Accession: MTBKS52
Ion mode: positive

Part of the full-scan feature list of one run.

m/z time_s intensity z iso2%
149.951 408 7.1e0 - -
115.971 409 2.3e1 - -
154.992 409 1.6e1 - -
285.164 409 1.3e1 - -
112.521 409 6.7e0 - -
115.966 409 1.5e1 - -
143.968 409 1.0e1 - -
131.975 410 7.1e0 - -
791.143 410 7.1e0 - -
139.031 411 1.2e1 - -
114.975 412 1.3e1 - -
100.516 414 1.4e1 - -
117.966 414 8.4e0 - -
149.953 414 5.1e0 - -
100.018 415 4.1e0 - -
140.994 416 6.1e0 - -
159.968 416 1.9e1 - -
112.018 417 3.0e1 - -
102.092 417 7.1e0 - -
241.883 418 1.4e1 - -
137.991 419 5.1e0 - -
186.952 419 3.7e1 - -
599.258 419 2.9e1 - -
117.942 419 9.2e0 - -
169.980 420 1.8e1 - -
141.963 420 4.4e1 - -
112.963 420 1.5e1 - -
111.520 421 9.0e0 - -
600.269 421 9.9e0 - -
176.975 422 6.6e0 - -
558.150 422 6.1e0 - -
139.989 423 1.7e1 - -
557.130 423 1.4e1 - -
116.982 423 6.1e0 - -
100.512 423 1.4e1 - -
100.020 423 8.1e0 - -
114.983 423 7.1e0 - -
110.022 424 2.0e1 - -
158.003 424 1.7e1 - -
141.960 424 4.7e1 - -
187.955 424 5.1e0 - -
111.535 425 6.1e0 - -
102.036 425 5.6e0 - -
102.017 426 7.1e0 - -
102.134 426 5.1e0 - -
113.022 427 6.8e0 - -
529.112 427 1.2e1 - -
111.523 428 1.0e1 - -
714.000 428 8.1e0 - -
176.977 428 5.1e0 - -
549.093 429 2.2e1 - -
365.118 429 3.2e1 - -
384.126 429 1.3e1 - -
383.127 430 4.4e1 - -
149.135 430 3.4e1 - -
549.085 430 2.3e1 - -
102.095 430 8.1e0 - -
387.127 430 1.5e1 - -
385.130 431 3.2e1 - -
213.145 431 1.4e1 - -
167.146 431 9.9e0 - -
713.328 431 3.2e1 - -
307.076 431 2.8e1 - -
257.186 431 2.3e1 - -
159.122 431 2.0e1 - -
679.377 431 1.7e1 - -
133.105 431 1.4e1 - -
557.123 432 1.8e1 - -
163.037 432 7.1e0 - -
130.019 432 6.5e0 - -
114.974 432 6.1e0 - -
381.159 432 5.1e0 - -
113.020 434 7.1e0 - -
497.116 434 1.9e1 - -
128.957 435 4.9e1 - -
141.960 435 4.7e1 - -
158.007 435 1.3e1 - -
425.159 437 2.3e1 - -
184.971 437 1.0e1 - -
117.935 438 5.8e0 - -
528.126 439 3.7e1 - -
111.988 440 1.9e1 - -
236.938 440 6.6e0 - -
145.930 441 1.8e1 - -
125.978 441 5.1e0 - -
184.985 441 1.4e1 - -
124.953 441 4.1e0 - -
100.515 442 1.5e1 - -
208.939 442 7.1e0 - -
313.906 443 5.1e0 - -
117.964 444 8.1e0 - -
391.260 444 6.1e0 - -
159.968 445 1.3e1 - -
130.014 445 9.1e0 - -
141.002 446 9.1e0 - -
110.522 447 5.6e0 - -
102.033 447 8.1e0 - -
171.144 447 7.1e0 - -
102.095 447 6.1e0 - -
117.932 448 6.1e0 - -
112.019 450 3.1e1 - -
111.987 450 2.6e1 - -
141.960 451 4.6e1 - -
186.956 451 4.1e1 - -
111.524 451 9.0e0 - -
156.999 451 5.1e0 - -
158.003 451 1.6e1 - -
303.868 451 6.1e0 - -
145.930 452 1.2e1 - -
113.022 452 6.1e0 - -
110.019 453 1.6e1 - -
131.973 453 5.6e0 - -
147.970 453 5.1e0 - -
171.993 453 1.0e1 - -
186.958 454 5.2e1 - -
307.075 454 3.8e1 - -
385.140 454 3.4e1 - -
149.947 454 8.1e0 - -
112.522 454 8.1e0 - -
147.119 454 2.5e1 - -
165.129 454 2.5e1 - -
112.962 454 1.5e1 - -
140.995 454 5.1e0 - -
323.071 455 1.9e1 - -
182.986 455 1.5e1 - -
105.073 455 6.1e0 - -
593.214 455 4.6e0 - -
354.223 455 3.1e1 - -
158.007 456 1.3e1 - -
123.121 456 5.1e0 - -
713.353 456 6.1e0 - -
241.877 457 1.0e1 - -
385.146 457 5.0e1 - -
267.060 457 2.7e1 - -
717.338 457 2.6e1 - -
366.125 458 5.3e1 - -
266.054 458 5.3e1 - -
149.136 458 4.3e1 1 -
253.065 458 1.4e1 - -
126.965 458 6.1e0 - -
213.147 458 2.0e1 - -
201.000 458 5.1e0 - -
100.516 459 1.5e1 - -
367.137 459 1.3e1 - -
133.108 459 1.2e1 - -
141.962 459 4.7e1 - -
176.972 460 5.7e0 - -
139.991 460 1.8e1 - -
131.977 460 4.7e0 - -
124.962 460 4.1e0 - -
112.019 461 3.7e1 - -
115.963 461 1.4e1 - -
141.000 461 8.1e0 - -
271.075 461 2.4e1 - -
102.033 462 7.3e0 - -
109.109 463 5.1e0 - -
114.080 463 5.1e0 - -
143.956 464 1.4e1 - -
119.089 464 1.4e1 - -
483.204 464 3.9e1 - -
133.103 464 2.0e1 - -
102.093 464 7.9e0 - -
269.077 465 5.1e1 - -
485.208 465 1.5e1 - -
239.066 465 1.3e1 - -
117.961 465 8.1e0 - -
116.977 465 5.1e0 - -
123.080 465 4.4e0 - -
111.988 466 2.2e1 - -
182.980 466 1.7e1 - -
176.971 466 5.1e0 - -
129.037 466 5.1e0 - -
115.968 467 1.6e1 - -
145.934 467 9.3e0 - -
186.958 467 3.9e1 - -
169.983 467 1.8e1 - -
169.973 468 8.5e0 - -
139.022 468 6.1e0 - -
171.155 469 5.9e0 - -
127.971 469 4.7e0 - -
158.003 469 1.3e1 - -
139.988 470 1.8e1 - -
100.513 470 1.7e1 - -
171.993 470 1.4e1 - -
143.963 470 1.2e1 - -
200.995 470 5.1e0 - -
100.015 470 4.7e0 - -
112.021 471 4.5e1 - -
102.096 471 6.1e0 - -
112.964 472 1.4e1 - -
112.523 472 7.7e0 - -
275.194 472 7.1e0 - -
102.014 475 5.1e0 - -
236.935 475 1.1e1 - -
301.241 476 4.1e1 - -
100.513 476 2.1e1 - -
115.967 476 1.8e1 - -
299.240 476 8.1e0 - -
186.958 476 3.6e1 - -
169.977 476 2.3e1 - -
681.229 476 8.1e0 - -
127.042 476 5.1e0 - -
102.035 477 1.0e1 - -
257.219 477 2.9e1 - -
532.261 477 1.5e1 - -
159.968 477 1.3e1 - -
171.988 477 1.2e1 - -
114.971 477 1.0e1 - -
130.012 477 1.0e1 - -
602.307 478 8.1e0 - -
102.091 478 6.0e0 - -
283.231 479 3.6e1 - -
302.246 479 1.3e1 - -
182.987 479 1.1e1 - -
513.244 479 2.9e1 - -
608.261 479 2.8e1 - -
302.238 479 1.7e1 - -
137.976 480 6.1e0 - -
143.042 480 5.1e0 - -
186.955 481 4.3e1 - -
169.985 481 1.3e1 - -
565.270 482 1.4e1 - -
236.930 482 1.1e1 - -
113.017 482 8.1e0 - -
102.095 483 9.1e0 - -
110.518 484 5.1e0 - -
186.958 485 4.7e1 - -
186.954 486 4.1e1 - -
158.007 486 1.2e1 - -
145.933 487 1.3e1 - -
110.021 487 2.5e1 - -
236.934 487 9.1e0 - -
112.961 488 1.7e1 - -
142.964 488 5.1e0 - -
111.523 489 1.4e1 - -
114.973 490 1.4e1 - -
163.991 490 8.0e0 - -
110.021 490 2.5e1 - -
111.988 490 2.4e1 - -
113.020 490 8.1e0 - -
467.245 490 7.1e0 - -
117.942 491 8.7e0 - -
147.974 491 5.1e0 - -
131.968 491 5.1e0 - -
110.527 492 7.1e0 - -
102.015 492 5.8e0 - -
100.510 493 1.6e1 - -
111.991 493 2.4e1 - -
112.521 493 9.1e0 - -
100.016 494 7.1e0 - -
111.986 497 2.2e1 - -
169.971 497 1.4e1 - -
169.978 497 1.7e1 - -
114.974 498 1.1e1 - -
171.989 498 1.5e1 - -
158.001 498 1.2e1 - -
111.524 499 1.0e1 - -
102.102 499 5.1e0 - -
112.963 500 1.6e1 - -
110.521 500 5.1e0 - -
110.521 501 5.1e0 - -
115.967 501 2.1e1 - -
117.964 501 8.9e0 - -
186.956 502 4.8e1 - -
102.094 502 6.1e0 - -
119.062 502 6.1e0 - -
303.889 503 6.1e0 - -
101.071 503 6.1e0 - -
141.963 504 4.4e1 - -
153.990 504 6.1e0 - -
112.521 505 9.1e0 - -
143.960 506 1.0e1 - -
111.989 507 2.5e1 - -
131.973 507 5.1e0 - -
115.972 509 1.5e1 - -
258.872 509 1.0e1 - -
176.971 509 6.1e0 - -
145.928 510 1.2e1 - -
117.939 510 9.6e0 - -
111.524 510 1.5e1 - -
171.995 510 1.3e1 - -
159.963 510 1.2e1 - -
100.016 512 6.4e0 - -
140.996 513 1.9e1 - -
169.974 513 1.3e1 - -
265.094 513 2.6e1 - -
111.523 515 1.3e1 - -
101.081 515 6.1e0 - -
169.975 516 1.7e1 - -
111.986 517 1.9e1 - -
157.090 517 5.1e0 - -
159.963 518 1.1e1 - -
158.002 519 1.3e1 - -
117.962 519 8.4e0 - -
113.018 519 6.1e0 - -
125.974 519 5.1e0 - -
141.962 519 4.9e1 - -
169.972 519 1.8e1 - -
110.023 520 2.1e1 - -
153.987 520 9.1e0 - -
182.978 520 1.3e1 - -
102.034 520 1.0e1 - -
140.995 520 1.0e1 - -
115.971 521 2.8e1 - -
110.522 521 6.1e0 - -
139.027 522 7.1e0 - -
170.987 522 5.1e0 - -
154.994 523 1.9e1 - -
169.977 523 1.7e1 - -
143.961 523 1.1e1 - -
124.960 523 4.2e0 - -
130.970 523 5.2e1 - -
112.022 523 3.3e1 - -
112.519 524 9.1e0 - -
145.933 524 1.1e1 - -
100.515 525 1.4e1 - -
111.522 525 1.0e1 - -
102.097 527 8.1e0 - -
186.959 527 4.3e1 - -
110.020 527 2.9e1 - -
140.991 527 6.0e0 - -
130.969 529 5.3e1 - -
126.970 529 5.7e0 - -
115.968 531 2.6e1 - -
111.524 531 1.2e1 - -
169.974 531 1.8e1 - -
112.963 531 1.2e1 - -
129.955 531 6.1e0 - -
100.014 531 6.1e0 - -
102.099 532 5.1e0 - -
102.012 533 4.5e0 - -
241.882 533 1.4e1 - -
145.931 534 1.4e1 - -
102.140 534 4.1e0 - -
100.512 534 2.0e1 - -
139.991 535 1.8e1 - -
114.973 535 9.1e0 - -
114.085 536 5.1e0 - -
111.523 537 1.8e1 - -
187.962 537 6.1e0 - -
153.012 537 4.5e0 - -
169.981 538 2.1e1 - -
143.963 538 1.0e1 - -
139.028 538 6.1e0 - -
115.970 539 1.8e1 - -
138.983 539 4.1e0 - -
171.995 539 1.2e1 - -
111.989 540 1.7e1 - -
114.971 540 9.1e0 - -
208.935 540 7.9e0 - -
141.965 541 5.1e1 - -
111.985 541 1.8e1 - -
130.014 541 8.1e0 - -
117.937 543 6.8e0 - -
111.988 543 2.2e1 - -
389.168 543 1.8e1 - -
171.999 543 1.4e1 - -
124.963 543 5.1e0 - -
323.034 543 5.1e0 - -
303.868 544 5.3e0 - -
156.991 544 7.1e0 - -
366.001 544 7.1e0 - -
147.064 544 6.1e0 - -
100.014 544 5.3e0 - -
169.981 545 1.4e1 - -
321.021 545 7.1e0 - -
113.020 546 1.0e1 - -
119.053 546 1.0e1 - -
420.200 546 6.1e0 - -
115.967 547 2.0e1 - -
467.186 547 1.3e1 - -
186.956 548 3.5e1 - -
153.987 548 7.1e0 - -
112.091 548 6.1e0 - -
460.232 548 6.1e0 - -
137.989 548 5.6e0 - -
389.173 549 3.8e1 - -
102.100 549 5.2e0 - -
488.061 549 5.1e0 - -
791.304 549 1.5e1 - -
145.930 549 1.1e1 - -
127.039 549 6.4e0 - -
425.116 550 3.5e1 - -
100.510 550 1.6e1 - -
260.007 550 5.1e0 - -
267.118 551 4.6e1 - -
486.063 551 4.2e1 - -
281.092 551 2.8e1 - -
112.519 551 1.0e1 - -
241.879 552 1.6e1 - -
100.016 552 8.1e0 - -
115.972 553 1.8e1 - -
111.526 553 1.4e1 - -
114.974 553 7.1e0 - -
111.987 553 2.4e1 - -
140.991 553 1.1e1 - -
127.969 554 7.1e0 - -
102.013 554 4.1e0 - -
143.962 555 1.5e1 - -
110.022 556 2.9e1 - -
